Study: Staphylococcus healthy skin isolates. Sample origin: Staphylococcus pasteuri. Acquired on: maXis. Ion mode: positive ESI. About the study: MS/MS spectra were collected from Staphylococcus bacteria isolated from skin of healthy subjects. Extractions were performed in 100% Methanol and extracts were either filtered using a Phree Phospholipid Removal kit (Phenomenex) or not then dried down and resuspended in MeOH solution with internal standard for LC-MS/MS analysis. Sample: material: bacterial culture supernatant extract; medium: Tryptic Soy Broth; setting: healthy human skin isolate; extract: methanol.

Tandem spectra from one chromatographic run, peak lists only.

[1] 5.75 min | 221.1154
221.1121 <999>
125.0423 <234>
178.9507 <162>
175.1073 <140>
127.1629 <55>
151.1234 <42>

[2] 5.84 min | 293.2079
293.2068 <999>
291.2443 <280>
291.2218 <202>
110.0744 <180>
263.9703 <164>
247.1668 <154>
82.9443 <142>
234.0658 <98>
291.1969 <95>
248.1105 <79>

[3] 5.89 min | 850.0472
808.0020 <999>
850.0580 <450>
675.9877 <382>
808.9990 <315>
431.9456 <184>
319.9333 <127>
451.9528 <126>
388.9784 <121>
545.0192 <115>
638.8244 <115>
432.9311 <112>
214.0422 <109>
333.9405 <107>
548.1559 <107>
469.9425 <103>
452.9433 <98>
360.9508 <96>
297.9330 <91>

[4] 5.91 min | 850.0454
807.9941 <999>
850.0463 <403>
563.9628 <186>
809.0039 <184>
808.9827 <165>
431.9417 <159>
675.9837 <152>
807.8928 <145>
584.0508 <140>
810.0080 <138>
573.9691 <131>
299.9246 <107>
317.9286 <107>
287.9911 <102>
295.8322 <95>
255.9297 <93>
657.1859 <91>
331.9569 <90>

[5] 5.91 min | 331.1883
133.0628 <999>
265.1724 <859>
289.1123 <841>
291.0905 <666>
272.7714 <631>
285.1571 <456>
307.0612 <386>
307.0306 <351>
295.1953 <246>

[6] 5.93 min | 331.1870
331.1829 <999>
307.0139 <219>
271.0937 <119>
287.2588 <111>
270.8429 <100>
329.1949 <65>
303.1120 <46>

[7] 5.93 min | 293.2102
277.1924 <999>
154.9723 <807>

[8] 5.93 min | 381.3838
381.3833 <999>
334.0400 <137>
243.2499 <133>
364.3552 <107>
288.0547 <101>
259.0734 <97>
308.2863 <97>
364.3095 <95>
216.1535 <86>
343.2542 <86>
242.2612 <84>
322.2083 <80>
315.1104 <74>
320.0552 <72>
339.0001 <70>

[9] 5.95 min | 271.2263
160.9805 <999>
267.0615 <968>
113.0954 <937>
211.9369 <830>
226.9047 <461>
208.2250 <338>

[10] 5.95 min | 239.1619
239.1640 <999>
149.1362 <280>

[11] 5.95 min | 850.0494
808.0063 <999>
675.9863 <255>
808.9619 <146>
809.0141 <111>
254.9617 <108>
457.0194 <104>
563.9614 <101>
193.9901 <100>
173.0729 <97>
470.9515 <96>
226.9195 <88>
437.2082 <88>
237.1294 <83>
349.1678 <83>
543.9660 <83>
749.1762 <80>
230.9295 <78>
320.8918 <77>

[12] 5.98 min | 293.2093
293.2061 <999>
203.1014 <131>
161.1003 <112>
211.1451 <102>
226.0776 <93>
233.1210 <85>
291.1079 <81>
275.1540 <44>
221.1476 <25>

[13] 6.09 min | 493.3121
493.3120 <999>
229.1527 <110>
221.0146 <76>
299.1521 <75>
332.1329 <67>
287.1494 <65>
295.0334 <60>
356.0025 <54>
256.2340 <53>
314.9484 <52>
217.0560 <49>
261.0037 <49>
187.1084 <47>
186.1524 <45>
219.1125 <45>
270.8549 <44>
282.8510 <42>
451.4117 <42>

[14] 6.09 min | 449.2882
449.2885 <999>
351.2715 <159>
162.0050 <88>
425.1823 <75>
277.8216 <54>
424.8814 <46>

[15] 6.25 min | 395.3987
395.3955 <999>
393.2861 <121>
326.2110 <89>
359.0335 <87>
97.0596 <83>
123.1198 <83>
378.3593 <73>
357.2872 <70>
197.1214 <60>
322.3177 <58>
140.1211 <55>
378.3384 <55>
84.0846 <52>
164.9207 <47>
302.0925 <47>
363.2888 <47>
361.2195 <36>

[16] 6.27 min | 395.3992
395.3950 <999>
393.1693 <115>
322.3010 <100>
323.3050 <89>
123.1198 <85>
232.9657 <76>
393.2850 <74>
327.8908 <72>
283.8656 <71>
263.1292 <63>
322.3288 <63>
357.0352 <56>
198.8588 <54>

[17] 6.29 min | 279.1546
149.0238 <999>
167.0305 <225>
166.9519 <192>
150.0303 <188>
163.0367 <182>
257.1339 <165>
107.0844 <158>
205.0583 <155>
219.1020 <155>
184.1540 <131>
257.1560 <131>
206.9863 <128>
219.0567 <108>
233.1330 <101>
259.1996 <61>

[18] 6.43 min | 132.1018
132.0997 <999>
86.0992 <266>

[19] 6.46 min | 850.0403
807.9935 <999>
850.0320 <424>
563.9737 <262>
675.9621 <184>
330.1250 <156>
810.0188 <156>
319.9086 <146>
210.9740 <144>
261.1475 <140>
809.0043 <124>
383.0348 <112>
268.8931 <110>
675.8259 <106>
809.6597 <104>
267.1124 <102>
515.9332 <94>
608.9819 <94>
325.1038 <92>

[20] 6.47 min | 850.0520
808.0016 <999>
850.0534 <469>
245.9312 <337>
675.9749 <228>
543.9548 <226>
175.9983 <213>
385.0023 <170>
809.9958 <165>
807.8965 <157>
583.9660 <150>
320.9202 <147>
693.9564 <140>
523.9650 <137>
227.9211 <132>
319.9385 <127>
678.9175 <127>
471.9505 <122>
524.9409 <122>

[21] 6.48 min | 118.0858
118.0854 <999>
118.0564 <173>
117.9324 <132>
118.1274 <33>

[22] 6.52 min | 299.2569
235.2361 <999>
263.2282 <942>
185.1579 <932>
281.2411 <923>
245.2222 <875>
253.2522 <837>
297.2041 <695>
95.0865 <571>
189.1458 <533>
259.1244 <495>
125.1215 <485>
201.1317 <466>
158.1273 <447>
109.1068 <419>
257.2420 <380>
281.1810 <380>
297.2419 <380>
283.2542 <333>

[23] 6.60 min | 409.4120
409.4168 <999>
84.0816 <206>
336.3297 <111>
123.1154 <60>
392.3911 <47>
219.1096 <45>
95.0678 <44>
270.2626 <40>
270.2826 <36>
347.1840 <35>
169.1285 <33>
407.3285 <24>
248.1064 <18>
116.0779 <16>

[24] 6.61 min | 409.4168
409.4133 <999>
123.1154 <263>
392.4023 <238>
392.3553 <216>
191.1457 <105>
337.3261 <99>
270.2750 <87>
367.0916 <82>
270.2545 <70>
123.0941 <67>
270.2120 <57>
371.0507 <47>
403.1511 <40>

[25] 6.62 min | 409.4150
409.4109 <999>
123.1109 <154>
198.1086 <88>
345.0645 <81>
270.2652 <77>
253.2487 <70>
263.0998 <70>
318.8871 <70>
407.3436 <64>
270.2851 <55>

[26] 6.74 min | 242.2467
242.2439 <999>
113.1351 <127>
240.2391 <81>
205.2052 <75>
197.0869 <62>
197.1286 <48>

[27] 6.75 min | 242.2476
225.1074 <999>
142.1612 <984>
237.1116 <925>
99.1165 <865>
225.0759 <776>
157.1253 <582>
180.9114 <209>

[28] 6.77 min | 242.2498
242.2478 <999>
183.1902 <405>
197.1266 <329>
199.9755 <304>
129.1104 <247>
201.1819 <76>

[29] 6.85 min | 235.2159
235.2117 <999>
234.0734 <124>
235.2589 <96>

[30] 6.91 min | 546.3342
375.1715 <999>
487.2970 <880>
319.1081 <682>
431.2361 <398>
263.0445 <300>
488.3036 <272>
320.1035 <161>
432.2198 <103>
164.0816 <97>
390.9818 <97>
376.1931 <95>
490.2862 <94>
319.0764 <92>
506.3310 <92>
509.2851 <90>
240.2054 <85>
221.0784 <76>
335.2734 <72>
